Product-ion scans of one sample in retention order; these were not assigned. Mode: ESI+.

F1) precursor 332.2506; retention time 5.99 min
#m/z	Relative
125.9468	21
148.0760	21
163.0854	20
213.9479	15
215.7741	9
235.0821	22
238.9826	12
240.2654	100
240.7550	9
241.2758	16
261.0110	13
299.1147	22
314.1974	13
330.2042	15

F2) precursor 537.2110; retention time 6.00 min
#m/z	Relative
127.0324	64
186.0825	71
203.0855	16
204.0623	83
214.1109	41
240.2889	21
242.1621	65
249.0676	70
253.8393	57
259.1174	83
266.9315	35
271.1524	62
303.1381	71
318.9460	64
322.9178	48
363.2741	64
371.1673	83
371.1806	94
399.8100	49
414.7466	100
425.2204	89
437.7922	24
459.7864	32
465.2393	57
470.2969	33
471.1865	64
476.2068	57
490.7040	73
496.1905	30
505.3561	67
522.5367	49
527.0092	67
529.4427	25
533.5583	24
534.3770	76

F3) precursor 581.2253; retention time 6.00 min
#m/z	Relative
175.9881	24
220.2583	44
221.1276	48
243.1201	41
257.1509	31
310.2097	79
317.3627	26
331.1596	41
357.1663	54
358.1524	65
371.1687	100
372.1509	56
383.8361	51
388.9570	63
402.1733	35
407.1256	29
431.1010	40
432.2589	43
443.1595	16
473.5222	16
475.1910	44
479.1777	66
481.1882	56
485.0684	54
544.8715	53
556.2706	66
563.2394	53
576.5566	35
579.4274	13

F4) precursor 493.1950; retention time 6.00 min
#m/z	Relative
133.0692	83
157.0775	96
158.0643	69
166.1803	35
174.0511	33
180.9760	83
193.0505	94
202.0318	75
204.0197	100
231.1380	77
231.7435	67
239.1211	73
274.1165	85
288.2049	65
328.1604	54
336.1765	79
339.2707	63
344.9432	92
345.1244	73
357.1421	75
365.1542	65
367.1345	65
371.1564	63
384.1537	92
387.1379	69
401.1723	71
406.1624	48
411.7406	33
415.3264	56
419.1740	98
420.1810	75
421.2243	73
445.0553	33
447.2076	77
452.3654	58
491.1891	75

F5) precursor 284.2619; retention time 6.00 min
#m/z	Relative
159.0793	81
172.0944	83
182.8873	15
268.1034	88
282.2021	100

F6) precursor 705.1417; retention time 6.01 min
#m/z	Relative
128.9485	29
170.9580	28
208.1165	19
260.9504	22
270.9034	18
275.1687	25
285.1351	7
357.1453	100
358.1507	22
367.7144	12
369.2464	8
371.1607	52
371.1993	21
371.6865	13
372.1673	46
372.8039	9
372.8346	12
373.1652	48
374.9127	11
375.1709	19
383.1423	15
388.4273	7
389.1729	17
393.3103	21
415.0669	14
423.0480	28
432.1554	26
441.0755	9
487.0956	21
507.1786	16
614.3055	3
615.3369	15
661.9939	6
702.4109	17

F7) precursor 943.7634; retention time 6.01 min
#m/z	Relative
104.9113	55
217.0657	49
301.2112	51
338.1646	40
357.1477	100
358.1617	49
376.1546	45
376.2396	48
389.1997	60
412.8561	62
435.2475	39
444.1615	44
455.8985	43
554.1511	31
603.0908	27
653.0531	39
661.0369	42
691.1791	64
707.3145	45
712.3624	33
717.2844	54
721.3999	42
726.2242	33
730.0479	56
751.8961	58
755.2507	29
755.9126	60
789.3071	35
791.2989	42
798.3012	27
816.9769	33
835.1437	29
839.9986	52
845.1813	45
884.9362	32
916.2372	32

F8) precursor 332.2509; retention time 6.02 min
#m/z	Relative
117.0656	36
136.0218	53
177.0352	44
207.9874	42
213.8460	25
235.1004	46
239.8480	24
240.2682	100
240.7334	18
285.1049	33

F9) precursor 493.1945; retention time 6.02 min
#m/z	Relative
128.8807	55
136.1147	47
155.0659	74
171.0632	54
178.9763	42
184.1140	46
213.0551	34
235.1066	39
236.9901	60
243.1201	40
251.2648	35
259.0919	44
260.9757	38
261.2716	38
266.0219	34
296.1962	44
297.0085	35
309.0226	41
313.7214	45
357.1516	42
361.1001	44
365.1467	48
369.1049	41
369.1414	35
372.1472	36
383.1580	41
384.1521	63
401.1543	33
405.1364	37
407.1418	42
419.1745	67
420.1876	37
436.2279	32
437.1803	100
491.3172	52
491.4142	40

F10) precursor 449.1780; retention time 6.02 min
#m/z	Relative
119.0854	40
140.9942	40
154.1208	31
171.0595	38
171.1168	30
177.0167	29
191.0152	25
199.0899	34
220.8821	28
222.0193	31
236.9917	20
237.2997	37
278.0086	37
301.9785	34
302.2864	36
309.0295	25
313.1717	32
337.1406	31
337.1698	29
363.0884	41
369.1248	42
369.1929	22
371.1611	25
377.2632	41
378.1916	34
385.1044	25
385.1826	39
387.1548	30
396.6804	35
405.1644	37
414.1066	39
419.1725	100
420.8120	32
423.1652	56
426.2060	23
437.2136	47

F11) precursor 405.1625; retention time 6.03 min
#m/z	Relative
136.0752	14
144.9085	10
147.9816	30
167.0101	80
170.9112	70
259.1335	64
262.0185	100
328.9830	68
349.7095	80
351.0413	10
362.8659	30
366.4142	20
370.7279	44

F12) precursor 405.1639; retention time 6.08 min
#m/z	Relative
104.9887	46
107.0502	85
131.0815	91
197.0724	87
214.0467	78
235.0911	76
248.0038	76
249.2057	85
278.7921	11
284.2686	80
288.1372	72
288.1743	35
289.0974	100
317.2136	41
323.2252	63
402.2809	35

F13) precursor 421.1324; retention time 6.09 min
#m/z	Relative
141.0911	38
146.9793	61
164.9869	29
178.0880	27
186.0010	15
195.8284	36
203.0488	43
207.9414	12
221.0526	65
222.0578	18
226.9843	25
291.0398	26
299.3006	13
321.0892	30
321.1449	100
322.1440	20
343.1786	35
355.1868	15
419.1844	20
419.2688	22

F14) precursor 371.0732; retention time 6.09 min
#m/z	Relative
100.1124	32
105.0704	9
105.8859	15
142.1573	100
143.1609	9
144.9324	5
145.0882	12
149.1338	17
155.1454	9
171.0048	9
199.7863	3
201.9158	14
202.1822	22
203.1771	10
213.1248	17
238.1250	13
243.0022	4
267.7809	3
301.2008	4
324.3217	13
325.3327	10
326.3387	4
327.3389	9
345.2094	10
346.2048	11
369.4306	12

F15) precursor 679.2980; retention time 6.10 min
#m/z	Relative
133.0876	52
250.1776	39
267.0551	61
267.1885	38
270.9591	40
306.3135	6
307.0315	48
311.8382	56
337.1332	38
337.2136	37
357.1287	35
371.1647	100
372.1624	19
375.1555	36
421.2233	61
445.2820	6
481.6817	46
483.1898	30
496.7137	39
499.1385	35
525.2426	21
602.9880	48
604.8123	60
668.2044	24

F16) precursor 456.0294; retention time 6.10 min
#m/z	Relative
141.1502	43
145.1026	33
163.0828	26
172.9754	34
213.2352	34
271.7361	4
313.1858	24
325.1676	30
354.1711	22
371.0805	17
371.1606	100
371.3105	14
371.3412	6
371.4256	10
372.1624	31
373.1613	36
382.7782	4
389.2161	19
399.1895	33
415.3913	19
433.2111	36
447.2875	32

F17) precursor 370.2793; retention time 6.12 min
#m/z	Relative
98.8889	2
100.0899	9
100.1128	48
101.1080	22
116.0579	7
142.0621	16
142.1582	100
142.9935	3
143.1573	15
144.1285	11
144.8989	7
181.9976	20
199.0360	11
202.1812	53
203.1877	34
211.1567	23
228.9978	10
243.0103	20
255.2429	20
324.1637	13
324.3271	35
325.3275	13
327.2014	19
345.2038	25
353.7893	17
368.4247	18

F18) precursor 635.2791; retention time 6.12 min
#m/z	Relative
176.0304	69
267.1626	56
314.1411	47
325.0171	29
327.1914	53
331.0620	41
352.1292	36
357.1474	47
358.1563	41
371.1633	69
372.1664	100
373.1500	64
389.1927	56
424.0681	21
442.1966	53
443.1513	70
444.1658	34
454.1240	36
485.2878	53
491.8026	84
496.8071	16
510.2447	7
604.5092	7
606.3798	27
612.7593	24
632.0870	7

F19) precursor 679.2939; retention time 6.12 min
#m/z	Relative
107.9645	56
128.9485	35
156.9479	26
228.9436	47
242.9278	48
259.1208	36
262.2505	44
275.8923	11
298.1690	40
338.1024	51
345.0096	51
357.1410	66
362.8685	11
365.1354	33
371.1653	100
372.1703	15
385.1475	24
409.1965	29
419.1643	16
490.3120	14
581.2640	19
591.3985	55
601.1082	31
615.2878	27
617.9911	33
620.3137	27
632.3622	33
677.2847	32
677.4268	35
677.4868	31

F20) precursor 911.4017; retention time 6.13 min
#m/z	Relative
299.1837	38
328.9758	38
334.0198	45
357.1378	100
368.8412	36
371.1645	47
373.1500	34
377.8240	38
390.1160	38
395.1599	49
400.9013	44
405.1685	36
413.1595	34
429.1283	44
440.1566	50
478.2809	34
493.2204	30
500.0640	30
513.1620	33
566.7687	37
579.1929	34
598.5541	37
644.8046	49
682.0426	48
731.0163	48
741.2868	29
751.0070	64
755.1523	31
759.1391	48
759.1994	38
764.2858	34
779.9360	38
782.3112	33
796.9860	48
805.0973	34
871.9534	37

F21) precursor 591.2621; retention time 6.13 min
#m/z	Relative
256.8926	70
263.0827	100
266.1324	9
309.3271	72
317.2777	9
335.2468	67
344.1344	15
350.2364	9
357.1401	56
357.1664	48
363.8891	52
371.1650	91
372.1664	44
382.9244	63
385.1865	43
402.7724	67
417.1619	70
424.8800	80
440.1232	61
473.3362	41
473.5744	76
489.3429	96
499.0320	68
521.9093	100
530.2675	89
546.1966	54
546.6060	37
552.4611	57
553.2707	26
583.0935	39
588.4030	52
589.3399	74
589.4110	59

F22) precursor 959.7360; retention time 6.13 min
#m/z	Relative
106.9598	47
133.9823	72
135.0031	100
142.9411	50
190.0427	32
262.9149	37
278.1647	65
300.1656	37
313.9753	35
330.2115	50
330.2369	49
357.1417	68
371.1581	63
372.1856	48
397.1286	39
445.1185	43
456.1366	47
461.1960	54
465.2738	48
483.1682	43
483.9428	53
492.1117	29
507.0713	33
522.8145	34
557.0926	38
596.2289	32
602.7684	48
666.5286	39
678.4040	30
706.1136	34
707.3199	43
730.3439	34
767.3150	37
840.2821	29
852.6443	39
907.7449	47

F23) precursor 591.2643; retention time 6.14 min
#m/z	Relative
237.1495	73
279.0982	93
279.7037	42
311.3079	61
315.1543	47
326.9071	78
330.2079	49
335.8629	53
339.2708	53
365.1392	41
366.1439	83
371.1527	78
373.1615	71
386.2967	15
417.3977	19
465.1622	73
466.1328	63
469.2914	56
470.0857	54
473.9210	83
483.2163	100
510.9733	41
523.0648	49
535.2701	19
535.8320	83
554.0950	51
572.5353	69
576.3514	22
587.6101	64
587.8127	51

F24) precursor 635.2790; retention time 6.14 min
#m/z	Relative
132.9889	85
177.1174	100
223.9065	76
226.9574	64
322.2673	71
357.1476	45
357.7986	27
357.9605	51
358.2467	56
369.1471	62
370.8852	62
371.1592	42
379.2296	84
383.1386	49
385.4053	55
387.1107	58
389.8527	18
404.9282	47
407.7244	38
413.1514	42
421.1346	55
438.8466	58
452.1032	31
452.6620	60
511.1848	85
519.6566	25
526.9272	49
535.1274	51
547.3414	76
553.1069	55
612.9746	42
631.1017	56
633.4136	49

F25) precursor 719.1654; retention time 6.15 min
#m/z	Relative
132.0519	35
180.0082	32
217.0829	41
251.1640	31
260.0057	30
289.1417	28
291.1520	43
336.1183	26
355.0332	19
357.1439	27
371.1673	100
372.1783	49
373.2384	27
375.1364	30
382.2626	23
387.1303	30
388.1373	27
412.1730	31
419.1887	29
433.1243	30
437.7924	51
437.8590	31
440.0147	28
445.1143	27
466.2188	18
485.1432	25
501.1149	24
507.1251	25
533.0622	24
565.0927	36
575.2816	27
609.0538	24
649.4523	19
651.4064	30
699.8237	25
716.3574	21

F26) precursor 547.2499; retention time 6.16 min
#m/z	Relative
115.9593	95
225.9781	65
260.9565	72
280.2932	12
300.9558	51
304.2751	44
356.1967	72
376.3401	74
403.1640	33
413.2567	77
416.9995	60
444.9002	100
454.0266	65
462.3465	40
477.7327	44
477.9633	84
478.8775	60
501.1195	74
533.7058	12
545.3365	74

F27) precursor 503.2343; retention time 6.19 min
#m/z	Relative
136.8634	62
154.9175	87
158.0970	96
160.9651	48
167.9709	57
175.0391	55
179.1441	61
210.0938	46
215.1316	48
222.0136	62
265.1626	48
273.1127	52
279.8503	48
283.2666	57
290.2325	68
292.0833	52
297.0293	100
299.9658	71
321.0360	36
325.2541	80
335.0247	95
365.0899	50
368.0888	52
371.1537	82
371.1920	55
372.1743	52
383.1310	62
388.0630	52
393.2988	41
419.1645	52
437.1598	57
437.9091	21
463.0615	25
487.7551	68
498.2279	29
501.5028	27

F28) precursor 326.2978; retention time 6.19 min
#m/z	Relative
121.0657	70
184.2065	74
186.2211	100
187.2274	47
205.8347	56
286.0233	20
299.1700	68

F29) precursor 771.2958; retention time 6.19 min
#m/z	Relative
144.9229	75
204.0284	94
211.1568	62
217.0684	67
236.0995	56
269.1083	67
313.0205	48
316.1940	51
331.1708	49
357.1403	63
358.1565	59
371.1524	48
385.1516	44
387.1344	32
394.3336	62
412.3753	27
425.3726	75
440.9004	43
456.1538	44
489.2067	25
522.8329	43
536.4866	79
559.5240	36
560.7252	46
665.0859	56
682.1937	38
686.3951	68
687.0887	29
702.1900	40
705.3420	54
707.2620	35
709.4072	100
727.3506	56
768.5231	44
768.6115	68
769.3730	40

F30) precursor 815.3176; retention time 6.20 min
#m/z	Relative
95.0091	71
133.0923	68
135.0048	60
162.0527	44
185.1905	68
232.9754	35
243.1203	44
276.9115	36
286.1647	44
329.1818	47
365.1355	72
371.1605	100
387.1500	44
389.1969	76
466.8681	53
467.0229	42
467.2036	53
474.1595	35
487.1180	45
507.1387	36
517.8165	42
528.3401	46
530.1440	38
530.2540	62
539.2006	32
574.1702	38
587.2486	51
592.1444	40
679.3480	40
687.1461	44
703.2188	38
752.4916	53
769.2958	37
811.3724	40
813.2897	54
815.3229	35

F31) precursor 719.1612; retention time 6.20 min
#m/z	Relative
158.9615	11
186.9089	8
234.0216	14
244.7740	6
247.1931	12
260.2048	16
303.1557	8
309.0262	12
329.1565	9
331.9898	7
343.1531	13
344.2896	12
357.1365	7
358.0247	10
371.1597	100
372.1673	12
373.1617	13
374.1619	10
375.1096	7
383.9768	9
405.1687	11
405.9622	6
422.2424	8
428.1560	13
477.5328	10
489.1230	14
519.1216	7
530.9646	8
541.3193	7
572.0785	9
577.1116	10
588.7640	12
625.0468	11
650.9445	7
657.4296	14
699.0872	7

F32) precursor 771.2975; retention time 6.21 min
#m/z	Relative
181.0592	65
200.1073	69
215.0878	77
226.9491	84
271.1592	56
281.0167	69
287.1486	50
291.1793	45
293.1183	100
303.0968	63
347.1686	39
357.1552	40
367.1462	50
371.1623	89
372.1588	42
402.2455	48
422.2382	66
429.1202	47
437.1931	45
454.2387	90
456.1537	60
477.8503	48
483.3739	65
513.1757	45
519.4934	44
523.9894	53
534.8882	61
551.2971	48
552.2976	61
570.8842	53
597.3279	60
638.0304	56
665.3168	40
670.3571	52
685.3680	45
686.3741	68

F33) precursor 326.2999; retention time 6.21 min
#m/z	Relative
98.0161	25
117.0700	21
171.0076	24
174.1029	22
186.2194	100
238.9674	22
271.3034	13
285.2698	8
285.9619	41
295.6759	3
312.1478	45

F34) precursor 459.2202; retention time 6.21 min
#m/z	Relative
155.0910	94
185.0049	76
230.1165	82
241.0425	67
284.1414	61
297.1939	35
329.2395	61
333.2238	82
349.1330	70
358.1339	72
371.1536	100
373.1501	85
384.2581	63
397.1763	59
406.2509	52
437.1181	50
438.6674	17
457.3532	61

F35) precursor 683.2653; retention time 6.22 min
#m/z	Relative
107.9625	91
134.9978	57
137.0195	68
171.0544	50
176.0622	54
176.9930	77
190.1059	70
199.0866	77
203.0261	71
227.1284	71
243.1234	68
266.9740	62
286.7440	52
347.1686	70
354.9208	45
371.1552	50
376.1973	61
385.1827	73
394.2308	52
469.1499	88
499.2011	95
500.1087	82
569.0787	70
569.9051	48
575.5061	61
586.6989	62
588.3245	45
596.2631	50
597.3107	79
607.0663	46
656.2156	75
661.4056	66
679.4436	100
681.1335	52
681.4712	50
681.5629	62

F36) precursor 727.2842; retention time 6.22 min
#m/z	Relative
158.0945	87
207.0213	56
238.3003	66
246.1053	59
265.0589	51
328.9037	80
331.1694	72
332.1929	67
361.0133	64
371.1651	85
376.2127	46
385.9761	49
388.1413	36
397.8314	74
399.1937	46
410.4376	52
411.1636	100
416.0044	33
419.1888	82
427.8842	70
439.1427	66
440.1609	59
475.3129	54
479.2260	67
550.8580	66
576.2082	61
579.7297	31
641.3508	51
657.3734	49
659.3036	49
664.8087	46
694.7682	62
708.7182	57
713.8828	49
722.3146	34
724.3058	46

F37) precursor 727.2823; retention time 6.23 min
#m/z	Relative
122.9187	38
133.0922	53
144.9300	47
173.1220	31
234.1553	49
244.1328	36
251.9404	34
259.1110	34
274.1330	45
288.9115	29
301.1455	27
317.1606	36
327.9730	33
330.2548	36
341.6908	39
371.1568	46
386.0618	41
414.2685	37
422.8270	25
430.8490	31
435.2100	24
439.1508	40
440.4488	26
443.2056	27
451.1895	38
467.3709	23
495.7650	32
507.3086	26
513.3467	22
532.3362	35
539.0892	42
582.3102	36
601.3332	28
641.3560	100
642.5321	31
689.4377	40

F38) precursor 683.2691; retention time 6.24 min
#m/z	Relative
111.0425	40
135.0764	45
155.0661	38
156.0789	29
171.0595	100
200.1056	39
201.1135	30
215.0847	33
239.2319	36
244.1297	31
262.1215	46
280.0598	27
287.7490	32
292.3587	35
301.1904	51
301.9542	31
315.1789	37
335.1264	32
343.2339	46
366.1437	35
371.1580	65
374.9242	44
400.9450	31
418.3251	54
449.2343	35
463.2538	30
551.0538	35
557.2896	28
575.5057	36
588.3917	29
589.7587	32
597.3150	81
606.5609	37
625.8676	30
680.4528	28
681.5123	28

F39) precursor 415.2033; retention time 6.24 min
#m/z	Relative
158.0943	91
163.9889	79
221.1039	91
255.7327	100
265.9537	91
275.1819	79
297.2314	81
298.2754	95
365.1504	79
371.1590	95
393.6735	77

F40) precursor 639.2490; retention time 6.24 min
#m/z	Relative
153.1291	68
171.0621	43
184.1043	58
185.0793	47
214.1138	52
217.0828	58
220.9234	44
227.1222	56
243.1125	51
246.1364	65
271.3130	58
273.1487	66
287.1398	47
301.1347	100
302.1548	56
303.1416	49
313.8236	71
315.0729	52
318.1964	47
336.1218	51
345.0431	48
357.1550	51
359.2342	56
361.1836	60
363.1452	64
365.2493	48
372.1663	47
375.1940	52
377.2013	56
428.7242	61
432.7721	56
446.4587	47
553.2836	88
553.3267	53
633.9194	45
636.4875	43

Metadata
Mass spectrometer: maXis
Sample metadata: material: BREVICARINE; extract: methanol; method: Bruker maXis qTOF, C18, positive ESI, data-dependent MS/MS; run type: standard
Project: Pretwick Phytochemical Library (NIH)
